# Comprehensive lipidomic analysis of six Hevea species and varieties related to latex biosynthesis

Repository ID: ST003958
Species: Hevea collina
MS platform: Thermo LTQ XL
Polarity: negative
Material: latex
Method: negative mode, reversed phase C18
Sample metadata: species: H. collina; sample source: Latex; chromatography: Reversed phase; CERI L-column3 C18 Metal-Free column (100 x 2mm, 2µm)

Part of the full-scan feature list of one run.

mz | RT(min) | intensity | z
790.2 | 14.19 | 3.0e3 | -
637.1 | 14.23 | 4.1e3 | 1
1146.0 | 14.23 | 2.7e3 | -
517.1 | 14.24 | 3.5e3 | -
545.1 | 14.36 | 1.6e3 | -
697.5 | 14.39 | 2.9e3 | -
662.5 | 14.44 | 6.4e4 | 1
679.5 | 14.44 | 1.9e4 | 1
652.4 | 14.44 | 1.9e4 | 1
654.5 | 14.44 | 5.7e3 | -
1129.3 | 14.51 | 7.8e3 | -
715.2 | 14.64 | 3.7e3 | -
1262.7 | 14.68 | 2.8e3 | -
477.3 | 14.71 | 2.6e3 | -
249.1 | 14.76 | 1.7e4 | -
961.6 | 14.83 | 1.6e4 | -
915.6 | 14.83 | 1.2e4 | 1
951.6 | 14.83 | 7.0e3 | -
621.4 | 14.89 | 4.8e4 | 1
611.4 | 14.89 | 2.1e4 | -
978.6 | 14.89 | 7.7e3 | -
249.1 | 15.00 | 1.5e4 | -
789.2 | 15.05 | 6.3e3 | -
250.1 | 15.08 | 3.5e3 | -
517.1 | 15.08 | 3.1e3 | -
387.0 | 15.14 | 1.9e3 | -
249.1 | 15.18 | 1.7e4 | -
485.3 | 15.21 | 4.1e3 | -
637.1 | 15.25 | 5.2e3 | -
355.3 | 15.42 | 7.8e3 | -
250.1 | 15.50 | 3.3e3 | -
1262.7 | 15.54 | 2.3e3 | -
543.1 | 15.55 | 6.1e3 | -
789.5 | 15.64 | 3.3e3 | -
1041.6 | 15.69 | 4.4e3 | -
715.2 | 15.69 | 3.4e3 | -
233.2 | 15.77 | 7.9e3 | -
638.2 | 15.77 | 2.3e3 | -
485.3 | 15.80 | 3.3e3 | -
806.2 | 15.85 | 2.2e3 | -
831.5 | 15.86 | 5.5e3 | -
250.1 | 15.86 | 3.1e3 | -
517.1 | 15.87 | 3.1e3 | -
857.5 | 15.92 | 4.1e3 | -
1262.7 | 16.09 | 2.1e3 | -
765.5 | 16.14 | 2.3e3 | -
881.2 | 16.15 | 3.4e3 | -
425.1 | 16.17 | 4.1e3 | -
369.3 | 16.18 | 7.0e3 | -
485.3 | 16.18 | 4.0e3 | -
638.2 | 16.23 | 2.0e3 | -
517.1 | 16.30 | 3.1e3 | -
758.5 | 16.37 | 1.3e4 | 1
712.5 | 16.37 | 9.3e3 | -
748.5 | 16.37 | 6.5e3 | 1
775.5 | 16.37 | 5.8e3 | 1
791.5 | 16.44 | 1.2e4 | 1
1135.7 | 16.44 | 5.4e3 | -
485.3 | 16.50 | 3.4e3 | -
1119.7 | 16.54 | 5.1e3 | -
833.5 | 16.69 | 3.1e4 | 1
784.6 | 16.69 | 3.9e3 | -
669.4 | 16.74 | 2.6e3 | -
790.2 | 16.75 | 6.0e3 | -
637.1 | 16.75 | 4.9e3 | -
503.1 | 16.75 | 2.5e3 | -
859.5 | 16.81 | 8.8e3 | 1
695.5 | 16.85 | 1.3e4 | 1
383.4 | 16.99 | 2.0e4 | -
585.3 | 17.11 | 1.7e4 | 1
1146.0 | 17.11 | 2.7e3 | -
793.5 | 17.16 | 1.6e4 | 1
767.5 | 17.21 | 7.8e3 | 1
1254.8 | 17.34 | 1.9e4 | 1
961.6 | 17.34 | 1.2e4 | -
915.6 | 17.34 | 1.1e4 | 1
1228.7 | 17.34 | 8.0e3 | -
987.6 | 17.56 | 4.6e3 | -
517.1 | 17.56 | 3.3e3 | -
835.5 | 17.62 | 9.0e3 | 1
671.5 | 17.62 | 6.0e3 | -
233.2 | 17.65 | 7.2e3 | -
786.6 | 17.78 | 3.5e4 | 1
776.5 | 17.78 | 2.0e4 | 1
740.6 | 17.78 | 1.9e4 | 1
803.6 | 17.78 | 1.7e4 | 1
854.6 | 17.78 | 6.7e3 | 1
697.5 | 17.85 | 2.0e4 | 1
769.6 | 17.92 | 4.7e3 | -
861.5 | 17.99 | 3.0e4 | 1
1262.7 | 18.06 | 2.6e3 | -
594.2 | 18.15 | 4.6e3 | -
806.2 | 18.28 | 3.4e3 | -
1129.3 | 18.38 | 7.5e3 | -
1106.1 | 18.38 | 3.3e3 | -
795.6 | 18.45 | 1.2e4 | 1
411.4 | 18.45 | 3.8e3 | -
1173.8 | 18.50 | 1.2e4 | 1
277.6 | 18.50 | 1.5e3 | -
673.5 | 18.60 | 4.0e3 | -
